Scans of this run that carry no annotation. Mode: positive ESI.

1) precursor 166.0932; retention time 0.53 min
77.0369 2
91.0537 3
93.0340 2
93.0702 2
103.0504 2
120.0494 3
120.0793 100
121.0496 2
121.0845 6
122.0347 2
124.9990 2
125.9845 2
131.0472 3
131.0678 2
136.9604 2
139.0510 2
147.0779 2
148.0748 2
152.0446 2
158.1805 3

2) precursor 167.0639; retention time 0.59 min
78.0443 89
80.0477 52
83.0473 52
84.9589 100
97.9815 35
110.0089 85
120.0795 72
121.0634 100
121.0843 43
122.0584 48
124.0799 63
125.9837 35
138.0651 50
139.1102 48
143.0459 48
151.0386 74
151.0613 50
151.0941 61
152.0399 41

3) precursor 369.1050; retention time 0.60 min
122.0980 19
125.0941 19
146.0975 30
181.9978 21
185.0505 24
187.1301 28
206.0459 100
207.0634 23
219.0886 20
236.1193 28
239.0695 27
239.2768 21
267.0780 21
271.0923 24
287.0874 25
293.0680 21
296.1189 22
312.1562 27
349.1416 29
350.1285 21
359.6897 21
367.0989 48

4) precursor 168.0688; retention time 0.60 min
96.0546 94
108.0456 60
122.0596 44
124.0402 81
125.9863 35
139.0306 46
149.0219 79
150.0576 90
150.0862 37
151.0732 52
152.0042 44
168.0719 100

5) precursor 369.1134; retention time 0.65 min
112.0401 7
146.1069 8
151.0273 10
171.1015 7
173.0687 7
181.0882 8
188.0275 9
206.0419 15
207.0623 9
211.0941 19
216.1284 7
219.0782 9
235.1125 8
237.0741 18
287.0418 9
318.2654 7
338.1624 11
352.1468 8
362.6582 9
366.9520 14
367.1004 20
369.1130 100

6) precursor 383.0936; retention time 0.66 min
123.0477 52
124.0880 47
145.0529 47
152.0736 59
185.0465 67
188.9977 55
195.0406 55
203.0506 50
207.0669 53
209.0763 83
221.0458 57
225.1154 79
231.1024 47
237.0578 48
239.0927 100
252.0685 97
268.9643 52
270.0742 64
319.0245 71
337.1020 69
340.0668 62
367.1609 48

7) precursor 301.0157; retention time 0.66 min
102.0657 4
129.0666 3
139.0405 5
142.0881 4
157.0848 5
159.0763 4
182.9723 3
185.0806 30
186.0872 33
200.1098 4
204.0251 5
206.0290 3
208.0889 4
221.0583 100
222.0137 4
222.0612 21
223.0553 20
238.1527 4
255.0791 3
272.1355 4
283.0949 6
301.0120 11

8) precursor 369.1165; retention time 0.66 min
123.0458 8
136.9303 10
138.0428 10
139.0852 13
155.1065 9
164.1157 8
170.0786 12
191.0738 9
206.0484 20
208.0488 12
225.1089 16
238.0931 9
250.0526 8
264.1389 10
272.0850 8
280.0754 10
306.1271 8
307.0808 8
323.0977 8
335.0216 8
367.0576 8
369.1141 100

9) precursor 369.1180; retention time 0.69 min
133.1005 10
137.0499 8
152.0764 6
188.0457 7
206.0366 16
207.0628 6
211.0896 6
213.1121 7
219.0723 12
222.0614 6
228.0616 6
239.0843 6
240.1327 10
240.9617 7
264.0178 8
264.0605 7
287.0975 7
291.0376 6
291.1681 6
313.1220 6
321.0846 7
369.1167 100

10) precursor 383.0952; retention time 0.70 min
138.0662 7
143.0027 6
185.0556 7
198.0632 7
198.0873 6
206.0487 8
221.0419 8
252.1226 7
293.0726 6
298.1448 7
301.0004 6
303.0274 6
317.9977 7
327.9447 6
329.2125 6
332.0120 6
338.0087 7
349.0097 8
361.0267 7
365.1306 8
366.1747 7
383.0978 100

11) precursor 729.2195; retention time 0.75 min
85.0263 6
125.0242 4
125.0708 3
178.9422 4
185.0424 7
207.0675 4
213.0783 5
242.9969 3
250.9976 4
253.1158 3
254.0695 4
306.0846 5
368.9543 3
369.1139 100
370.1216 26
383.0932 16
394.1432 4
395.0779 4
485.6921 6
521.0991 4
567.0999 4
623.0203 4

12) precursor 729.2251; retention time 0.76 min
140.0380 6
151.0809 7
199.0441 6
202.1055 6
224.0798 6
229.1317 7
248.0525 7
260.0160 8
286.1599 8
291.0800 6
368.0215 6
369.1212 100
370.1209 19
371.1309 9
379.0669 6
383.1029 17
388.9974 6
407.1092 7
435.1045 8
439.1339 6
458.0596 6
629.1241 6

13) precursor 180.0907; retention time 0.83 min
79.0557 11
86.9933 5
96.9650 4
109.0424 6
110.0314 7
123.0790 3
125.0944 11
127.0518 6
135.0804 4
136.0672 7
139.0345 5
143.1041 5
147.0450 4
149.0533 4
149.0747 5
151.0385 4
151.0690 5
171.0851 100
180.0924 81

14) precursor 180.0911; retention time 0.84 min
105.0336 5
107.0867 5
109.0441 5
118.0420 3
119.0468 4
123.0098 4
123.0418 4
125.0964 6
129.0484 5
130.0725 4
133.0081 3
137.0283 3
143.1079 3
149.0573 3
151.0755 8
153.0547 5
162.0798 6
163.0867 4
170.0774 4
171.0837 100
178.0942 3
180.0898 48

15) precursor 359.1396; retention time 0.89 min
123.0413 6
137.0618 6
140.0448 41
145.0521 6
151.0388 5
155.0681 22
163.0690 5
179.0687 8
181.0524 12
182.0863 7
183.0954 18
185.1114 7
190.0738 6
197.0856 10
199.0598 100
199.0922 6
200.0625 7
217.0805 7
225.1152 5
279.0750 8
287.1148 6
309.1041 8

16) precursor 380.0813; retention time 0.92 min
85.0248 15
111.0426 7
125.0223 10
129.0677 7
140.0440 12
142.0521 8
145.0482 17
146.9938 7
151.0404 7
155.0738 7
180.0857 13
181.0491 11
183.0966 9
188.0653 12
199.0588 100
201.0115 8
203.0730 9
237.0594 8
257.0746 10
299.0620 7
311.1907 7
314.0934 7

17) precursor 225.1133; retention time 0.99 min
79.0492 56
85.0633 52
105.0232 62
123.1119 69
125.9855 65
133.0592 52
137.0957 35
143.1054 37
151.0741 48
153.0435 100
154.0919 58
161.9064 33
164.9203 69
165.0541 48
167.0694 42
179.0571 50
181.0324 40
200.9655 42
208.0620 46
209.1470 50
215.0736 79

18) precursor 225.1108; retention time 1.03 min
80.0535 6
86.0958 5
99.0443 5
109.0254 5
119.0514 4
121.1022 6
127.0581 4
141.9584 7
149.0124 5
151.0388 5
151.0750 11
153.0818 6
154.9429 6
155.0643 4
159.0240 6
171.1113 9
173.1323 5
183.0009 6
191.1329 7
194.0329 6
209.1559 5
225.1116 100

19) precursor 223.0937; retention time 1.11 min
83.0469 5
109.0275 11
120.0327 7
133.0643 7
136.9437 8
137.0273 7
137.0945 5
149.0481 5
163.0464 5
168.0625 5
172.9304 4
176.9998 6
178.0980 6
186.0686 5
187.0554 5
187.0879 7
188.0728 7
195.0762 8
203.0064 4
213.0511 7
221.0805 6
223.0948 100

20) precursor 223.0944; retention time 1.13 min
97.1016 3
110.9770 3
127.0608 2
130.0461 4
131.0444 4
139.9633 3
149.9530 2
151.0347 4
161.0954 3
181.0382 3
182.9551 3
195.1129 3
205.1254 4
206.0817 3
207.0559 5
207.1033 8
213.1205 5
214.0323 3
214.1082 4
223.0958 100

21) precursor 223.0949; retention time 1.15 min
97.0620 43
107.0851 52
117.0819 46
118.9166 37
119.0534 43
145.0670 65
152.9669 52
163.0339 59
172.9528 37
187.0088 74
187.0609 59
196.9962 78
197.0791 43
201.0950 70
205.0868 100
205.1278 43
206.0733 48
207.0893 93
207.1381 61
211.0681 72
218.8675 46
219.0243 59

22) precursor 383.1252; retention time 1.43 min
129.0410 14
150.0675 12
176.9686 15
181.0933 18
183.1013 35
191.0704 9
206.0815 12
215.0715 18
220.0732 10
221.0827 11
223.0902 100
239.0590 11
241.0375 11
243.0526 10
252.1339 12
309.0894 10
311.2224 14
345.1254 10
348.0554 12
361.9994 14
365.0789 12

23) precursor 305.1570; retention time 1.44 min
105.0311 2
107.0675 2
122.0355 3
137.0595 29
138.0643 3
153.0721 2
174.0733 2
179.0654 2
180.0448 3
184.0717 2
188.0563 2
189.0702 2
219.0365 2
224.0813 3
241.0867 3
252.0220 3
255.1053 2
259.1014 2
260.1141 2
273.1155 2
303.1120 3
305.1584 100

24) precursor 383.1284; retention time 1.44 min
158.9955 6
167.0346 6
181.0446 7
181.0818 6
183.1033 8
184.0998 8
196.9962 10
214.0189 10
220.0740 7
221.0715 26
223.0634 8
223.0969 39
224.0643 11
224.1158 12
227.1237 8
248.0525 7
253.1315 9
259.0577 7
269.0757 7
274.1461 10
361.0256 9
383.1305 100

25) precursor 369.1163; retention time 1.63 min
89.0592 5
169.0276 6
184.1314 8
188.0815 5
193.0790 6
193.0984 5
194.0411 7
199.0925 5
207.0546 9
211.1025 6
233.0695 7
238.0343 4
241.0259 4
261.0945 4
308.0124 5
319.0197 5
321.1228 11
322.1262 6
331.0966 5
367.1048 15
367.2187 10
369.1171 100

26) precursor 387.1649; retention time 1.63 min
111.0787 6
130.0095 5
138.0188 5
171.0898 6
173.1325 5
183.0640 4
209.0872 6
209.1104 5
211.0871 4
225.1036 6
227.0525 4
227.1183 8
232.9842 6
240.0411 5
241.1080 5
245.1410 5
254.1489 8
344.1096 8
367.1648 5
368.0075 5
385.1137 6
387.1615 100

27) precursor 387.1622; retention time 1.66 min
123.0330 5
149.0936 6
153.0214 5
153.0538 5
156.0988 5
183.0764 5
195.1056 5
197.1265 6
205.0153 4
206.1232 5
209.0574 5
223.0745 5
227.0242 4
227.0771 6
227.1274 5
231.1029 4
254.1373 5
266.1037 7
297.0242 7
328.1176 5
385.1706 7
387.1640 100

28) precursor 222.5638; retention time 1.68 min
81.0303 68
85.0258 92
100.9926 59
110.0119 76
110.9688 46
119.0477 51
126.0470 46
136.0672 73
141.0903 46
145.0201 62
149.0965 57
153.0443 81
156.0320 92
157.0345 57
159.0099 46
165.0845 100
167.0642 51
181.1237 84
183.0649 95
185.0874 59
191.0712 57
211.0574 81

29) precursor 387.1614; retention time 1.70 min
127.0448 2
155.0414 2
162.0616 3
189.0489 4
200.1511 2
203.0517 3
215.0232 3
241.0830 2
246.0733 3
254.1492 8
255.1524 3
257.0659 3
273.0604 2
293.0991 5
310.0679 2
333.1241 3
355.1479 2
365.1086 2
367.1714 4
371.0719 2
385.1487 3
387.1624 100

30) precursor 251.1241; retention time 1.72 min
108.0805 8
123.0881 7
128.0767 7
133.0835 5
142.0670 7
144.0559 6
149.0960 5
157.0487 10
161.0527 8
162.0660 9
174.0686 7
183.0110 6
190.0301 6
191.0243 6
191.0829 6
217.0723 6
221.0336 9
221.0568 7
233.1459 6
235.0576 5
237.8741 5
251.1264 100

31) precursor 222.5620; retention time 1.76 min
86.9519 44
112.9772 36
125.0387 40
149.0928 39
151.0800 44
154.0262 39
165.0413 49
175.0337 66
177.9935 49
178.0416 38
179.9810 40
183.0482 41
183.0655 38
186.1199 35
193.0439 47
200.0442 50
202.0537 74
203.0855 35
206.0588 46
206.1212 42
211.0547 100
211.0807 50

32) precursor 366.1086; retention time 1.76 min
125.0384 18
145.0493 17
153.0576 50
171.1040 74
185.0817 100
186.0847 47
195.9123 21
203.1215 18
204.1224 28
205.0474 38
211.0778 22
213.0788 19
219.0398 18
268.0703 25
274.0704 20
285.0810 38
287.0002 21
291.0776 19
313.0657 28
333.0529 21
347.0987 26
347.1790 30

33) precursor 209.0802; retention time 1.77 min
99.0410 6
103.0376 7
106.0405 7
109.0741 9
123.0792 6
136.1238 8
145.0298 6
147.9742 7
149.0626 5
151.0757 8
151.1105 5
153.0917 11
165.0569 6
166.0589 5
169.1044 9
179.0374 10
179.0705 6
181.0855 7
185.0228 5
186.9958 7
194.0610 6
209.0784 100

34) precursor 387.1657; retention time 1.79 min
168.9803 3
203.0379 2
218.0238 2
223.0582 5
223.1313 3
226.0074 4
226.1539 3
227.1196 4
249.0904 3
250.0984 3
254.1502 11
254.1828 4
255.1547 6
261.0253 3
261.1220 3
266.0467 2
366.9943 3
367.1682 3
369.1761 3
377.0766 3
385.1975 5
387.1661 100

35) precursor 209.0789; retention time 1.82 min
92.0579 7
99.0401 10
110.0369 6
112.9879 6
114.0491 6
127.0752 4
131.0897 6
133.0670 6
135.0433 8
137.0685 8
149.0596 6
157.0162 6
161.0704 6
163.0740 6
176.0435 4
191.0040 8
193.0983 5
209.0805 100

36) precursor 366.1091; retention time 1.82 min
81.0384 11
102.0603 13
110.9766 16
141.0540 13
145.0470 14
153.0563 37
154.0594 19
167.0712 21
169.0473 16
171.1004 85
185.0795 100
186.0810 21
187.1338 26
202.0515 20
232.0603 11
270.0530 12
285.0817 47
300.0028 11
347.1650 49
351.1884 11
364.2010 16
366.1104 56

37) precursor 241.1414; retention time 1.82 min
83.0119 8
99.0404 8
125.0494 7
126.9067 5
143.1080 6
152.8980 6
153.0560 22
164.1091 5
173.0710 8
175.9731 6
185.0843 7
198.9735 6
204.0860 9
205.0813 5
207.1462 9
210.0332 9
211.0513 7
219.0430 6
223.0744 6
241.1423 100

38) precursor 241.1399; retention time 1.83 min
98.9707 10
114.0489 7
135.1169 6
137.0568 7
140.0028 8
151.1100 9
157.0301 9
167.1106 7
179.1147 10
182.0566 7
185.0795 38
192.9994 9
201.0355 8
202.0227 6
204.0479 9
207.1366 7
210.0330 17
211.0604 7
225.0489 7
230.0680 18
239.0620 7
241.1417 100

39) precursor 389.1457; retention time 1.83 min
109.0282 3
165.0967 4
167.0363 3
168.0739 3
176.0660 3
185.0512 4
189.1227 3
191.0636 4
193.0888 4
195.0973 3
197.1091 3
203.0723 3
207.0969 3
214.0464 3
219.0615 4
221.1077 3
292.0905 3
300.0681 3
327.0998 3
370.6726 3
379.1671 3
387.1601 100

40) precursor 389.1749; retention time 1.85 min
124.0485 4
137.0598 5
153.0578 4
168.0635 6
175.1201 4
209.0865 4
211.0385 5
219.0686 5
226.1496 5
228.1255 4
241.0398 4
255.1565 4
259.1307 5
266.2829 4
290.1150 7
293.1694 4
309.0831 5
327.1398 13
341.1081 4
369.1516 4
387.1645 72
389.1788 100

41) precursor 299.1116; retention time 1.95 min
121.0655 10
185.0822 15
189.0593 12
189.1244 15
192.9768 11
194.0546 20
195.0535 10
209.0780 30
210.0805 10
223.0571 22
223.0943 16
227.1004 11
235.0856 12
239.1158 10
249.0390 12
251.0909 13
259.0668 84
268.0723 100
277.0746 27
280.1318 10
281.1043 18
297.1307 21

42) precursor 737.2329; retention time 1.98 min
133.0535 7
153.0533 10
185.0080 7
185.0771 24
195.0692 5
201.0085 7
259.0654 12
295.0474 9
315.0930 6
340.0993 7
351.1006 9
403.0879 6
406.1101 9
453.1364 5
498.1485 100
498.6559 55
499.1522 36
500.1491 10
501.1592 7
502.1603 5
517.1171 9
518.1296 7

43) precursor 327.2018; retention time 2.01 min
87.0448 5
89.0580 75
90.0586 7
107.0468 20
112.0852 10
125.0543 5
133.0855 100
134.0849 5
175.1227 6
177.1119 47
195.1190 7
221.1447 11
222.1472 6
233.1107 6
237.0778 8
239.1462 10
283.1802 12
302.0997 6
307.1551 9
311.0758 5
325.1640 22
327.2043 87

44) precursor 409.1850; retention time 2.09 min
104.1065 2
137.1052 2
151.0386 2
175.1203 2
178.0567 2
181.0836 2
209.0748 6
209.1158 2
215.1359 2
241.1340 2
242.1199 2
278.1586 2
279.0967 2
298.1239 2
365.1421 2
391.1422 3
391.1932 16
392.1999 3
406.6856 3
407.1834 2
407.2350 2
409.1892 100

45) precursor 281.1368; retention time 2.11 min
85.0307 8
163.0785 7
167.0648 8
167.1091 7
183.0293 8
186.1118 7
190.0616 9
190.9644 7
196.0292 6
214.0642 8
219.0935 6
223.1093 8
225.0655 7
225.1006 7
238.1122 10
243.9707 6
245.1492 7
258.1501 7
265.1233 7
271.0818 7
275.1311 7
281.1350 100

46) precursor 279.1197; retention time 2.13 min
89.0584 6
93.0294 7
121.0955 8
125.0258 6
131.9767 9
134.0605 10
136.0778 6
149.0240 7
158.9970 7
161.0710 6
165.0536 7
165.0863 8
175.0660 8
179.0985 7
187.0663 9
204.1082 7
221.1166 6
225.1271 9
237.1057 10
244.1622 5
260.0563 7
279.1221 100

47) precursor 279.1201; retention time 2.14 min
123.0787 6
124.0899 8
125.0547 6
125.0918 6
146.0580 6
147.1154 8
149.0212 6
151.0742 8
165.0900 8
179.0685 6
203.0719 8
206.1168 7
218.0583 6
222.1619 6
225.1449 10
234.1149 8
239.0752 10
243.1226 15
243.1611 11
245.1093 7
257.0229 6
279.1184 100

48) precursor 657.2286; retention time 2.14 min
151.0761 2
156.0104 33
158.0087 3
159.0781 2
181.1125 2
207.1377 7
208.1425 4
269.1386 4
271.0304 100
272.0336 23
273.0268 9
286.1973 2
312.6890 2
336.1839 2
357.1880 3
361.2177 2
370.1450 2
409.1914 2
421.0255 3
495.2136 2
639.3821 2
647.2815 3

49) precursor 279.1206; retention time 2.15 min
107.0855 5
109.0646 5
109.0967 4
142.0772 5
156.0401 5
170.0874 4
189.0532 3
192.0800 4
193.0405 4
205.0303 5
210.0996 4
221.0812 4
225.1521 7
235.1302 4
236.9805 4
237.0989 3
243.0682 4
243.1256 5
257.0336 4
263.1262 9
269.0800 4
279.1206 100

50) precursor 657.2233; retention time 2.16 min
108.0442 3
133.0624 2
149.0944 2
156.0112 24
157.0083 2
207.1366 4
225.1474 2
269.1369 1
271.0318 100
272.0344 19
273.0272 9
348.0997 1
369.1991 2
377.2303 2
385.2245 2
395.9908 1
405.1736 2
409.1776 5
605.9379 2
617.2373 2
620.7717 1
647.3099 2

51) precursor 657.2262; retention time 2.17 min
93.0708 3
109.0263 2
127.0396 3
156.0103 39
157.0174 3
166.0997 2
207.1385 6
235.1277 2
268.1798 2
271.0307 100
272.0366 10
273.0270 8
283.1608 2
297.0821 2
303.1092 2
363.2225 2
409.1854 4
410.1904 2
458.1740 2
470.2027 2
594.1962 2
612.9075 2

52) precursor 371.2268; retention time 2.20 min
84.0812 9
89.0586 87
90.0685 12
133.0844 78
135.0419 9
147.0616 9
147.1070 9
151.1262 11
171.0834 10
177.1120 50
203.0551 9
205.0903 12
207.1372 13
239.1497 10
247.9233 14
265.1654 12
283.1762 19
321.0972 10
327.1918 12
369.1542 14
369.1907 40
371.2292 100

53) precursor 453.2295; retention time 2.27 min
155.0985 6
165.0553 7
167.0716 15
178.0435 6
182.0646 6
210.1178 8
225.1151 5
237.0307 5
247.1090 6
251.1293 8
267.1614 14
271.0356 5
315.0812 6
347.1864 5
361.1372 5
379.2519 5
435.2145 29
435.2863 6
436.2271 7
451.1931 8
451.2089 9
453.2274 100

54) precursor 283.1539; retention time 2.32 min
83.0476 2
93.0731 3
133.0985 3
146.0751 2
152.1185 3
177.1152 2
182.0582 2
183.0641 3
184.0632 2
189.0884 4
196.0715 3
199.1125 5
217.0175 3
217.1238 5
223.0577 3
225.1261 3
227.1248 3
247.1338 5
251.0828 3
265.1366 4
281.1357 14
283.1503 100

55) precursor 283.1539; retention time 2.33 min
98.9755 2
121.0632 3
128.0362 2
137.0244 3
137.1051 3
156.0105 2
161.0948 3
165.0954 3
177.0052 4
179.1086 3
194.9987 3
197.1209 3
201.1226 2
208.0677 3
208.1315 3
211.0753 3
225.1097 4
247.1339 17
265.1404 8
268.0764 3
281.1452 4
283.1512 100

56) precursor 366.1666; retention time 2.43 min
84.0782 3
86.0329 3
99.0406 3
121.0635 5
137.0661 6
140.0669 3
149.0578 9
161.9915 3
191.0969 3
216.0634 3
219.1327 4
234.1233 100
235.1221 12
235.1507 4
236.1293 4
260.1032 4
283.1110 3
293.1771 5
331.1514 3
363.1466 3
364.1957 5
366.1700 10

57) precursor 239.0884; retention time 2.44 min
91.0184 8
93.0682 6
95.0742 9
99.0796 12
109.0588 7
114.0905 8
125.0633 9
128.9612 8
129.0255 10
133.0989 6
141.0906 7
150.9017 7
160.0534 8
161.0988 8
192.1437 8
195.0785 7
216.9233 7
222.0802 7
222.1654 12
228.0624 9
237.1643 7
239.0865 100

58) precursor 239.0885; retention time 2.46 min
81.0348 10
89.0582 5
96.0820 5
125.0584 9
125.0970 8
133.1073 7
136.0610 5
171.1407 6
173.0222 5
179.1047 7
179.1321 6
181.0853 9
187.0314 5
194.1215 5
200.0677 6
209.1365 6
220.1084 6
221.1104 9
221.1451 5
222.1219 5
223.1380 11
239.0899 100

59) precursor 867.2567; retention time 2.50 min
108.0442 3
156.0107 52
159.1463 3
187.0700 3
237.1042 4
249.1116 25
250.1148 8
267.1152 8
268.1122 3
285.0213 100
286.0237 22
287.0177 43
288.0216 7
374.1480 3
421.2164 4
515.2159 4
563.1876 3
579.1789 3
581.1808 3
605.2202 8
659.2375 4
864.3007 4

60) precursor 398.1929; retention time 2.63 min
85.0642 2
112.0484 3
150.0586 5
162.0845 2
180.1036 2
218.1260 2
221.1043 2
237.1484 6
241.0686 2
248.1387 21
249.1514 3
258.0819 2
266.1494 100
267.1562 10
305.1374 2
306.1529 2
309.1096 2
333.1340 2
337.1034 2
366.9985 2
396.2070 3
398.1933 12

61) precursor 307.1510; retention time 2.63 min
81.0711 5
105.0712 6
133.0999 5
151.1150 7
167.1117 5
168.0620 6
177.0799 7
179.0936 5
201.0979 5
209.0462 7
221.0166 5
224.0972 6
231.0584 6
241.1285 6
245.0702 5
256.0629 6
262.1186 6
275.0925 6
289.1520 5
291.1461 5
305.1525 12
307.1550 100

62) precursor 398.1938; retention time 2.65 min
89.0620 7
133.0850 8
136.0511 9
150.0692 7
162.0939 7
164.0636 5
172.0954 5
182.0860 5
221.0997 6
248.1407 12
249.1407 8
263.1165 5
266.1504 100
267.1462 11
277.0100 5
293.0782 5
308.1583 5
317.1204 5
341.2134 5
379.1626 8
396.2106 10
398.1903 13

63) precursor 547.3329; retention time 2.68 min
87.0414 4
89.0582 70
90.0646 3
131.0719 4
133.0847 84
175.0959 7
177.1111 60
178.1143 8
181.0489 3
221.1361 12
265.1658 11
267.1599 8
305.1317 3
307.1486 6
309.1905 8
397.2425 3
415.2519 4
441.2695 6
459.2774 6
503.3098 8
545.1967 13
547.3341 100
